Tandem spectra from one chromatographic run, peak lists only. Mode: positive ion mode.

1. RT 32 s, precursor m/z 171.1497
mz_array <- c(130.017, 148.027, 102.022, 120.033, 171.149, 89.071, 112.006, 107.001, 138.043, 166.038)
intensity_array <- c(100, 39, 21, 19, 15, 12, 10, 9, 7, 5)

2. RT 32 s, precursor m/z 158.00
mz_array <- c(125.003, 97.008, 106.992, 78.997, 130.017, 102.022, 135.031, 134.999, 100.025, 148.019)
intensity_array <- c(100, 43, 41, 9, 8, 5, 3, 3, 2, 2)

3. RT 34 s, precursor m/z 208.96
mz_array <- c(128.019, 162.994, 185.986, 146.030, 100.024, 196.993, 110.009, 186.011, 129.021, 186.061)
intensity_array <- c(100, 77, 55, 22, 20, 18, 16, 15, 14, 10)

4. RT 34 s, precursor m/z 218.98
mz_array <- c(190.989, 200.973, 134.999, 162.994, 172.978, 153.010, 84.960, 182.962, 195.974, 116.989)
intensity_array <- c(100, 79, 16, 16, 13, 6, 6, 5, 5, 4)

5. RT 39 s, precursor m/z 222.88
mz_array <- c(164.921, 181.978, 199.990, 205.135, 123.081, 102.022, 205.098, 101.060, 149.024, 129.055)
intensity_array <- c(100, 7, 7, 6, 3, 3, 3, 3, 2, 1)

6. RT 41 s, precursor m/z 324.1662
mz_array <- c(292.139, 130.087, 274.129, 306.155, 144.102, 258.928, 206.966, 188.956, 280.191, 116.070)
intensity_array <- c(100, 52, 31, 24, 21, 21, 17, 16, 13, 13)

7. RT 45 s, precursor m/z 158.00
mz_array <- c(125.003, 106.992, 97.008, 84.960, 78.997, 102.970, 148.019, 120.981, 130.008, 158.003)
intensity_array <- c(100, 47, 44, 22, 9, 5, 3, 2, 2, 2)

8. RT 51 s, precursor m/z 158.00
mz_array <- c(125.003, 106.992, 97.008, 78.997, 98.060, 100.076, 140.071, 99.044, 148.019, 112.076)
intensity_array <- c(100, 45, 43, 10, 6, 3, 3, 3, 3, 2)

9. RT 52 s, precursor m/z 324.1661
mz_array <- c(324.166, 292.139, 130.087, 306.155, 160.097, 87.044, 146.082, 98.060, 274.129, 88.076)
intensity_array <- c(100, 85, 64, 44, 30, 22, 19, 19, 18, 10)

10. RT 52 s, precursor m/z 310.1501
mz_array <- c(278.124, 292.139, 116.071, 146.082, 130.087, 84.045, 260.113, 274.129, 165.055, 97.029)
intensity_array <- c(100, 56, 54, 44, 32, 31, 24, 22, 17, 17)

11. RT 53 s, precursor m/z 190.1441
mz_array <- c(132.102, 88.076, 190.144, 158.118, 114.091, 84.081, 116.071, 112.076, 97.029, 130.087)
intensity_array <- c(100, 31, 18, 6, 3, 3, 2, 1, 1, 1)

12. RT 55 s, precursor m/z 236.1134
mz_array <- c(159.065, 126.055, 138.055, 84.045, 144.066, 204.087, 168.066, 186.076, 98.060, 158.081)
intensity_array <- c(100, 33, 25, 12, 8, 8, 8, 6, 5, 5)

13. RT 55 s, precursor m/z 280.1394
mz_array <- c(248.113, 230.103, 170.081, 212.092, 152.071, 128.070, 262.103, 110.060, 262.128, 146.081)
intensity_array <- c(100, 53, 22, 17, 16, 16, 15, 13, 13, 11)

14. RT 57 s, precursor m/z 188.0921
mz_array <- c(84.045, 126.055, 128.071, 111.044, 85.029, 170.081, 83.049, 188.092, 110.060, 146.081)
intensity_array <- c(100, 90, 76, 52, 30, 27, 18, 17, 14, 11)

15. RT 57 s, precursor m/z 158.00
mz_array <- c(125.003, 97.008, 106.992, 78.997, 112.076, 148.019, 130.008, 114.091, 158.003, 140.070)
intensity_array <- c(100, 45, 43, 10, 3, 3, 2, 2, 2, 1)

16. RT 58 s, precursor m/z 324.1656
mz_array <- c(292.139, 130.086, 274.129, 146.081, 116.071, 306.155, 87.044, 98.060, 84.045, 85.029)
intensity_array <- c(100, 57, 33, 31, 29, 28, 19, 13, 12, 10)

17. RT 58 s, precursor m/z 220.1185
mz_array <- c(128.071, 170.081, 111.044, 188.092, 85.029, 126.055, 110.060, 84.045, 83.049, 129.055)
intensity_array <- c(100, 86, 60, 35, 33, 31, 18, 18, 17, 14)

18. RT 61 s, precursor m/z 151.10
mz_array <- c(89.060, 128.019, 100.024, 105.003, 146.030, 118.035, 107.070, 151.097, 86.993, 133.086)
intensity_array <- c(100, 23, 11, 6, 4, 4, 3, 3, 2, 2)

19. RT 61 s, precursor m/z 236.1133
mz_array <- c(159.065, 126.055, 218.118, 117.055, 204.087, 84.045, 144.066, 186.076, 138.055, 176.107)
intensity_array <- c(100, 4, 4, 3, 3, 3, 2, 2, 2, 2)

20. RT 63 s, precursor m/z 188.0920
mz_array <- c(84.045, 128.071, 126.055, 111.044, 83.049, 170.081, 85.029, 188.092, 146.081, 110.060)
intensity_array <- c(100, 77, 75, 62, 33, 33, 29, 20, 18, 18)

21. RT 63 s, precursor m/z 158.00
mz_array <- c(125.003, 97.008, 106.992, 78.997, 148.019, 99.044, 112.076, 116.071, 158.003, 98.060)
intensity_array <- c(100, 44, 43, 9, 3, 3, 2, 2, 2, 2)

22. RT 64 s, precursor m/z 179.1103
mz_array <- c(85.065, 89.060, 117.091, 179.109, 87.081, 161.060, 87.044, 133.065, 105.070, 133.101)
intensity_array <- c(100, 86, 34, 9, 4, 2, 2, 2, 1, 1)

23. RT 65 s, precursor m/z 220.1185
mz_array <- c(170.081, 128.071, 126.055, 111.044, 84.045, 188.092, 110.060, 83.049, 152.071, 146.081)
intensity_array <- c(100, 96, 84, 62, 62, 51, 40, 33, 24, 23)

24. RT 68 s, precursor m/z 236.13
mz_array <- c(236.128, 159.065, 218.118, 117.055, 176.106, 204.087, 126.056, 208.024, 190.123, 138.055)
intensity_array <- c(100, 90, 5, 4, 3, 2, 2, 2, 2, 2)

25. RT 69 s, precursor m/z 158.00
mz_array <- c(125.003, 106.992, 97.008, 78.997, 98.060, 148.019, 116.071, 112.076, 99.044, 158.003)
intensity_array <- c(100, 44, 44, 9, 4, 2, 2, 2, 2, 2)

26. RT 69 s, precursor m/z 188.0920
mz_array <- c(84.045, 128.071, 126.055, 111.044, 170.081, 188.092, 83.049, 146.081, 110.060, 85.029)
intensity_array <- c(100, 75, 68, 44, 37, 32, 25, 24, 22, 15)

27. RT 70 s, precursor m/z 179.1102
mz_array <- c(85.065, 89.060, 117.091, 179.108, 87.081, 133.101, 161.060, 151.075, 87.044, 133.065)
intensity_array <- c(100, 86, 38, 7, 5, 3, 3, 3, 3, 3)

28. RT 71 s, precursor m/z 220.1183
mz_array <- c(128.071, 170.081, 126.055, 188.092, 84.045, 111.044, 110.060, 146.081, 83.049, 152.071)
intensity_array <- c(100, 78, 77, 63, 45, 37, 35, 27, 20, 18)

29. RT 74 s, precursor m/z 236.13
mz_array <- c(159.065, 236.128, 218.118, 117.055, 176.107, 190.123, 208.024, 99.044, 218.082, 192.102)
intensity_array <- c(100, 99, 6, 4, 2, 2, 2, 2, 2, 1)

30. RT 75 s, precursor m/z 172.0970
mz_array <- c(172.097, 96.044, 113.060, 154.086, 148.977, 85.065, 112.076, 130.086, 110.060, 98.060)
intensity_array <- c(100, 71, 60, 34, 20, 14, 11, 10, 9, 8)

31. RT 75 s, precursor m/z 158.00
mz_array <- c(125.003, 106.992, 97.008, 78.997, 98.060, 148.019, 140.071, 158.003, 130.008, 99.044)
intensity_array <- c(100, 44, 43, 9, 5, 3, 2, 2, 2, 2)

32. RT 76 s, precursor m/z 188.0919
mz_array <- c(128.071, 84.045, 126.055, 146.081, 111.044, 114.055, 170.081, 188.092, 156.066, 96.044)
intensity_array <- c(100, 64, 47, 43, 38, 29, 25, 24, 18, 16)

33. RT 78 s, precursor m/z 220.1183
mz_array <- c(170.081, 128.071, 126.055, 111.044, 84.045, 188.092, 110.060, 132.102, 152.071, 146.081)
intensity_array <- c(100, 100, 74, 48, 45, 41, 22, 14, 13, 12)

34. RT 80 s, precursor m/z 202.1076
mz_array <- c(99.044, 84.045, 128.071, 111.044, 125.060, 126.055, 202.107, 142.086, 83.049, 170.081)
intensity_array <- c(100, 92, 76, 62, 59, 54, 54, 50, 41, 39)

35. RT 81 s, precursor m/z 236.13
mz_array <- c(159.066, 236.128, 218.118, 117.055, 176.107, 218.081, 88.076, 190.123, 146.081, 141.055)
intensity_array <- c(100, 90, 7, 4, 3, 2, 2, 2, 2, 2)

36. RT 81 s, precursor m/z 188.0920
mz_array <- c(128.071, 146.081, 114.055, 156.066, 86.060, 96.045, 111.044, 84.045, 188.092, 126.055)
intensity_array <- c(100, 69, 36, 34, 16, 16, 13, 11, 10, 10)

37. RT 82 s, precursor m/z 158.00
mz_array <- c(125.003, 106.992, 97.008, 78.997, 98.060, 148.019, 116.071, 158.003, 130.008, 140.071)
intensity_array <- c(100, 45, 43, 9, 6, 3, 2, 2, 2, 2)

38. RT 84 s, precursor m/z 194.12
mz_array <- c(194.118, 135.044, 176.107, 176.070, 148.076, 107.049, 121.089, 152.070, 148.112, 152.057)
intensity_array <- c(100, 27, 10, 3, 2, 2, 2, 2, 2, 1)

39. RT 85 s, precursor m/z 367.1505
mz_array <- c(230.082, 229.098, 367.151, 247.108, 156.081, 144.081, 202.087, 188.071, 332.114, 170.060)
intensity_array <- c(100, 57, 53, 47, 46, 44, 39, 38, 34, 34)

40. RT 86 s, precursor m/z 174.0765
mz_array <- c(132.066, 128.071, 100.039, 142.050, 156.066, 96.045, 114.055, 174.077, 86.060, 88.076)
intensity_array <- c(100, 65, 38, 31, 19, 18, 17, 12, 10, 6)

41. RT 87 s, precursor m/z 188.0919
mz_array <- c(128.071, 146.081, 114.055, 156.066, 86.060, 96.044, 111.044, 84.045, 188.092, 126.055)
intensity_array <- c(100, 65, 36, 32, 17, 17, 14, 13, 11, 9)

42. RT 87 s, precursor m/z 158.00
mz_array <- c(125.003, 106.992, 97.008, 78.997, 98.060, 148.019, 116.071, 130.008, 158.003, 112.076)
intensity_array <- c(100, 43, 42, 8, 5, 2, 2, 2, 2, 2)

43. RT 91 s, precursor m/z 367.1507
mz_array <- c(230.082, 229.098, 144.081, 367.151, 247.108, 202.087, 156.081, 188.071, 170.060, 184.076)
intensity_array <- c(100, 65, 52, 50, 49, 47, 46, 38, 34, 32)

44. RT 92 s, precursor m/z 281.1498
mz_array <- c(281.151, 263.139, 245.129, 263.103, 245.008, 235.109, 123.080, 111.044, 122.071, 203.107)
intensity_array <- c(100, 21, 17, 5, 3, 2, 2, 1, 1, 1)

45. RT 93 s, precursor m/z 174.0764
mz_array <- c(132.066, 128.071, 100.039, 142.050, 156.066, 96.045, 114.055, 86.060, 174.077, 88.076)
intensity_array <- c(100, 97, 32, 30, 27, 23, 22, 16, 14, 10)

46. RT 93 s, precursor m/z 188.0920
mz_array <- c(128.071, 146.081, 114.055, 156.066, 86.060, 96.045, 84.045, 188.092, 126.055, 111.044)
intensity_array <- c(100, 66, 40, 31, 17, 14, 13, 11, 10, 10)

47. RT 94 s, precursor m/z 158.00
mz_array <- c(125.003, 97.008, 106.992, 78.997, 98.060, 148.019, 140.071, 158.003, 130.008, 112.076)
intensity_array <- c(100, 45, 42, 9, 6, 3, 2, 2, 2, 2)

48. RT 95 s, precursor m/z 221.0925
mz_array <- c(175.087, 158.060, 221.094, 122.058, 130.065, 132.045, 157.076, 204.066, 203.121, 161.096)
intensity_array <- c(100, 37, 33, 27, 22, 10, 9, 4, 4, 3)

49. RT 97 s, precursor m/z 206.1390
mz_array <- c(76.076, 206.138, 188.128, 128.071, 132.066, 102.055, 156.066, 170.118, 174.076, 188.071)
intensity_array <- c(100, 74, 52, 40, 30, 29, 21, 21, 14, 12)

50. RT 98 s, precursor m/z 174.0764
mz_array <- c(128.071, 132.066, 156.066, 96.045, 114.055, 142.050, 117.055, 100.039, 86.060, 174.077)
intensity_array <- c(100, 88, 27, 23, 20, 19, 17, 16, 16, 12)

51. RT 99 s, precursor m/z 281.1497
mz_array <- c(281.150, 263.139, 245.129, 263.103, 245.008, 235.109, 219.113, 111.044, 264.087, 217.121)
intensity_array <- c(100, 25, 20, 3, 2, 1, 1, 1, 1, 1)

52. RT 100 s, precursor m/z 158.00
mz_array <- c(125.003, 97.008, 106.992, 78.997, 98.060, 140.071, 112.076, 148.019, 113.060, 130.008)
intensity_array <- c(100, 44, 44, 9, 8, 4, 4, 3, 2, 2)

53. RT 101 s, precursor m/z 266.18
mz_array <- c(248.092, 248.130, 204.103, 220.099, 164.143, 202.087, 188.057, 220.133, 248.166, 206.118)
intensity_array <- c(100, 15, 15, 15, 15, 15, 14, 13, 12, 12)

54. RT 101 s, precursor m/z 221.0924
mz_array <- c(175.087, 158.060, 221.094, 130.065, 157.076, 132.044, 203.083, 204.065, 203.120, 174.985)
intensity_array <- c(100, 37, 29, 18, 9, 7, 4, 3, 3, 2)

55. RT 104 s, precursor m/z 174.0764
mz_array <- c(132.066, 128.071, 117.055, 156.066, 96.045, 114.055, 142.050, 86.060, 100.039, 174.077)
intensity_array <- c(100, 85, 43, 23, 19, 19, 16, 14, 12, 11)

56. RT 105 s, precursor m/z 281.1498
mz_array <- c(281.150, 245.129, 263.139, 263.103, 123.079, 235.107, 219.113, 161.096, 192.102, 175.112)
intensity_array <- c(100, 26, 24, 3, 2, 2, 1, 1, 1, 1)

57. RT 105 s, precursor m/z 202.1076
mz_array <- c(84.045, 126.055, 98.060, 140.071, 202.107, 142.087, 99.044, 75.044, 128.071, 111.044)
intensity_array <- c(100, 93, 33, 31, 21, 18, 17, 12, 12, 10)

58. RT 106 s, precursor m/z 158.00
mz_array <- c(125.003, 97.008, 106.992, 78.997, 98.060, 112.076, 140.071, 148.019, 158.003, 113.060)
intensity_array <- c(100, 44, 43, 9, 5, 4, 3, 3, 2, 2)

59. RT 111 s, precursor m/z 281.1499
mz_array <- c(281.150, 245.129, 263.139, 123.079, 263.103, 235.107, 264.124, 221.128, 119.085, 161.096)
intensity_array <- c(100, 27, 27, 4, 3, 1, 1, 1, 1, 1)

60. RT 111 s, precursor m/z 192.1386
mz_array <- c(192.139, 119.049, 174.091, 133.065, 174.128, 100.076, 128.019, 146.097, 164.070)
intensity_array <- c(100, 17, 3, 2, 2, 1, 1, 1, 1)

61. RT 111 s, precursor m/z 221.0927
mz_array <- c(175.087, 158.060, 221.094, 130.065, 157.076, 132.045, 177.102, 203.120, 204.066, 203.083)
intensity_array <- c(100, 38, 33, 17, 9, 9, 6, 6, 4, 3)

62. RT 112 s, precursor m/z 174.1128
mz_array <- c(132.066, 117.055, 174.113, 128.071, 114.092, 85.029, 114.055, 87.044, 89.023, 100.040)
intensity_array <- c(100, 70, 64, 16, 16, 15, 9, 7, 6, 6)

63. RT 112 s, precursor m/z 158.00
mz_array <- c(125.003, 97.008, 106.992, 78.997, 98.060, 112.076, 148.019, 140.071, 130.008, 158.003)
intensity_array <- c(100, 44, 44, 10, 3, 3, 2, 2, 1, 1)

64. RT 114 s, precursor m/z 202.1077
mz_array <- c(84.045, 126.055, 140.071, 98.060, 142.087, 128.071, 111.044, 83.049, 202.107, 110.060)
intensity_array <- c(100, 88, 27, 26, 21, 19, 17, 17, 14, 13)

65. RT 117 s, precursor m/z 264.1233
mz_array <- c(264.124, 246.112, 218.118, 160.112, 126.055, 246.152, 140.070, 222.113, 214.107, 220.134)
intensity_array <- c(100, 13, 4, 3, 2, 2, 2, 2, 2, 1)

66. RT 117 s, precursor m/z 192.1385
mz_array <- c(192.139, 119.049, 174.091, 174.127, 146.097, 133.065, 128.107, 100.076, 177.115, 150.092)
intensity_array <- c(100, 15, 3, 2, 2, 1, 1, 1, 1, 1)

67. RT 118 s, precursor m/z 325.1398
mz_array <- c(325.140, 307.129, 289.118, 307.174, 279.134, 308.111, 307.092, 262.107, 137.095, 237.088)
intensity_array <- c(100, 44, 25, 12, 12, 8, 8, 7, 6, 6)

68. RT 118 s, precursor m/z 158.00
mz_array <- c(125.003, 106.992, 97.008, 78.997, 112.076, 148.019, 130.008, 98.060, 158.003, 120.024)
intensity_array <- c(100, 45, 44, 9, 3, 3, 2, 2, 2, 1)

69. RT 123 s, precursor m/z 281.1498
mz_array <- c(281.150, 245.129, 263.139, 263.104, 235.111, 264.123, 264.086, 123.080, 219.113, 219.150)
intensity_array <- c(100, 27, 25, 3, 1, 1, 1, 1, 1, 1)

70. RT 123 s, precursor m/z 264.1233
mz_array <- c(264.124, 246.112, 218.117, 140.071, 160.112, 246.151, 222.113, 228.102, 220.132, 126.055)
intensity_array <- c(100, 12, 5, 3, 3, 2, 2, 2, 2, 2)

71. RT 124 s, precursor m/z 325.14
mz_array <- c(325.140, 307.128, 289.118, 279.134, 308.115, 307.091, 261.125, 290.103, 293.113, 262.108)
intensity_array <- c(100, 38, 14, 8, 8, 6, 6, 5, 5, 4)

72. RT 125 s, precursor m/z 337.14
mz_array <- c(337.140, 319.129, 301.116, 273.121, 319.166, 275.139, 320.117, 291.132, 319.091, 277.119)
intensity_array <- c(100, 31, 7, 7, 7, 6, 6, 6, 5, 4)

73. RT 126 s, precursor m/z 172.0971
mz_array <- c(172.097, 96.045, 113.060, 154.087, 112.076, 85.065, 110.060, 98.060, 95.049, 130.087)
intensity_array <- c(100, 78, 59, 32, 21, 13, 10, 9, 9, 6)

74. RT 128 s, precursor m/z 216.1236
mz_array <- c(216.123, 154.123, 129.055, 152.071, 198.076, 111.044, 170.082, 112.076, 83.049, 124.076)
intensity_array <- c(100, 14, 6, 5, 5, 4, 4, 4, 3, 2)

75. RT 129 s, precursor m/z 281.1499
mz_array <- c(281.150, 245.129, 263.139, 263.104, 235.110, 264.123, 136.062, 207.115, 124.076, 237.123)
intensity_array <- c(100, 27, 23, 3, 2, 2, 1, 1, 1, 1)

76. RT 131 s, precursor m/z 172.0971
mz_array <- c(172.097, 96.045, 113.060, 154.087, 112.076, 85.065, 98.060, 110.060, 140.107, 95.049)
intensity_array <- c(100, 71, 55, 31, 22, 12, 10, 10, 9, 9)

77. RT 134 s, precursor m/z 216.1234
mz_array <- c(216.123, 98.060, 140.071, 113.060, 156.102, 125.060, 184.097, 154.123, 142.086, 124.076)
intensity_array <- c(100, 43, 27, 20, 16, 15, 12, 11, 11, 10)

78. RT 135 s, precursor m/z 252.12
mz_array <- c(234.113, 252.123, 216.103, 188.107, 206.118, 234.075, 234.151, 102.055, 206.081, 190.123)
intensity_array <- c(100, 29, 4, 3, 3, 3, 3, 2, 2, 2)

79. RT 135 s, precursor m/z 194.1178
mz_array <- c(194.118, 176.107, 135.044, 148.112, 176.143, 162.091, 166.086, 124.050, 136.076, 134.096)
intensity_array <- c(100, 46, 16, 11, 5, 4, 4, 3, 3, 3)

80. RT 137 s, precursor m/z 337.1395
mz_array <- c(337.140, 319.129, 301.118, 291.133, 319.091, 305.114, 273.122, 275.139, 320.111, 246.097)
intensity_array <- c(100, 31, 13, 5, 5, 4, 4, 3, 3, 3)

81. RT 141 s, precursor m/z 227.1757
mz_array <- c(227.176, 209.165, 96.081, 114.091, 113.107, 79.054, 100.112, 115.076, 97.065, 181.085)
intensity_array <- c(100, 23, 20, 14, 4, 2, 2, 1, 1, 1)

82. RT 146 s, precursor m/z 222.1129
mz_array <- c(222.113, 204.102, 176.107, 147.068, 91.054, 161.084, 148.076, 204.139, 178.158, 164.144)
intensity_array <- c(100, 72, 55, 10, 7, 7, 4, 3, 2, 2)

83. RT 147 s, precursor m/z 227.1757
mz_array <- c(227.176, 209.165, 96.081, 114.091, 113.107, 79.054, 100.112, 115.075, 97.065)
intensity_array <- c(100, 23, 20, 13, 4, 2, 1, 1, 1)

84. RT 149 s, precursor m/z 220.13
mz_array <- c(220.133, 202.086, 202.123, 174.090, 174.127, 142.087, 176.107, 160.112, 124.112, 178.087)
intensity_array <- c(100, 2, 2, 1, 1, 1, 1, 1, 1, 1)

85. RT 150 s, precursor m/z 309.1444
mz_array <- c(309.145, 291.134, 291.097, 223.108, 273.123, 263.140, 292.119, 247.145, 263.107, 277.118)
intensity_array <- c(100, 30, 8, 8, 6, 6, 5, 5, 4, 4)

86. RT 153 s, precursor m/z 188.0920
mz_array <- c(142.086, 146.081, 100.039, 142.050, 170.081, 96.044, 114.055, 102.091, 188.091, 100.076)
intensity_array <- c(100, 46, 25, 24, 22, 16, 12, 11, 11, 10)

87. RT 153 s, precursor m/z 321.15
mz_array <- c(303.141, 321.149, 275.139, 289.121, 275.102, 261.122, 83.049, 304.121)
intensity_array <- c(100, 79, 2, 2, 1, 1, 1, 1)

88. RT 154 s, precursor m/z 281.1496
mz_array <- c(281.150, 263.139, 245.129, 263.107, 219.150, 87.044, 264.122, 147.092, 193.098, 124.076)
intensity_array <- c(100, 25, 17, 7, 5, 4, 4, 4, 4, 3)

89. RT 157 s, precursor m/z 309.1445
mz_array <- c(309.145, 291.134, 273.124, 291.097, 263.141, 247.145, 292.119, 223.108, 249.123, 124.076)
intensity_array <- c(100, 34, 8, 8, 7, 7, 7, 5, 5, 4)

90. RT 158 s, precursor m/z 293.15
mz_array <- c(293.151, 275.139, 157.086, 247.145, 216.123, 275.103, 233.094, 125.060, 261.123, 247.110)
intensity_array <- c(100, 19, 18, 10, 8, 4, 3, 3, 3, 2)

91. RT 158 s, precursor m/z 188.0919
mz_array <- c(142.086, 146.081, 128.071, 170.081, 100.039, 142.050, 114.055, 96.044, 100.076, 84.045)
intensity_array <- c(100, 54, 26, 26, 24, 23, 17, 17, 12, 12)

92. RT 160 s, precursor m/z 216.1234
mz_array <- c(157.086, 125.060, 216.123, 139.076, 97.065, 87.081, 142.086, 111.081, 100.076, 198.112)
intensity_array <- c(100, 59, 35, 33, 27, 26, 24, 20, 14, 14)

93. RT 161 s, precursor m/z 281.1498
mz_array <- c(281.150, 263.139, 245.129, 263.104, 264.122, 147.092, 165.103, 124.076, 235.147, 246.113)
intensity_array <- c(100, 25, 8, 6, 6, 6, 5, 4, 4, 3)

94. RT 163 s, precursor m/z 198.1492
mz_array <- c(198.149, 166.123, 124.112, 138.091, 180.101, 98.097, 152.144, 124.076, 112.076, 166.087)
intensity_array <- c(100, 54, 7, 5, 5, 5, 4, 4, 4, 4)

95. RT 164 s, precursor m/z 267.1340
mz_array <- c(267.134, 249.124, 231.114, 117.055, 249.159, 221.130, 250.107, 203.120, 99.044, 222.113)
intensity_array <- c(100, 45, 24, 7, 7, 7, 6, 6, 5, 3)

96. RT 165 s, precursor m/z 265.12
mz_array <- c(265.119, 247.108, 229.098, 247.145, 221.129, 203.119, 219.115, 248.091, 188.093, 248.128)
intensity_array <- c(100, 76, 42, 14, 12, 8, 6, 5, 5, 4)

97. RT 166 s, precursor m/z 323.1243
mz_array <- c(323.123, 305.113, 291.098, 287.103, 305.149, 277.119, 87.044, 273.087, 111.044, 259.105)
intensity_array <- c(100, 37, 22, 19, 14, 12, 10, 9, 7, 5)

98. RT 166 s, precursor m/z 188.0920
mz_array <- c(128.071, 146.081, 114.055, 156.066, 86.060, 96.044, 188.092, 142.086, 82.029, 142.050)
intensity_array <- c(100, 82, 45, 38, 19, 17, 9, 8, 5, 4)

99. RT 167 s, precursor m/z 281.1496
mz_array <- c(281.150, 147.092, 263.139, 165.103, 263.103, 264.122, 235.145, 175.075, 235.112, 245.127)
intensity_array <- c(100, 24, 16, 4, 3, 3, 2, 2, 2, 2)

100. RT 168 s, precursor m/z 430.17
mz_array <- c(395.089, 377.126, 395.142, 349.092, 349.128, 331.118, 377.080, 359.113, 331.081, 367.097)
intensity_array <- c(100, 99, 98, 89, 83, 77, 75, 71, 59, 59)

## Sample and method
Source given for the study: environmental samples
MS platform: Q Exactive
Study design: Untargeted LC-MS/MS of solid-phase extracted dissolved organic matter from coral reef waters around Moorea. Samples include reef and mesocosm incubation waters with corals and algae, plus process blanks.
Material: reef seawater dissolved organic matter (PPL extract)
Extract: solid-phase extraction (PPL)
Setting: coral reef, Moorea
Project: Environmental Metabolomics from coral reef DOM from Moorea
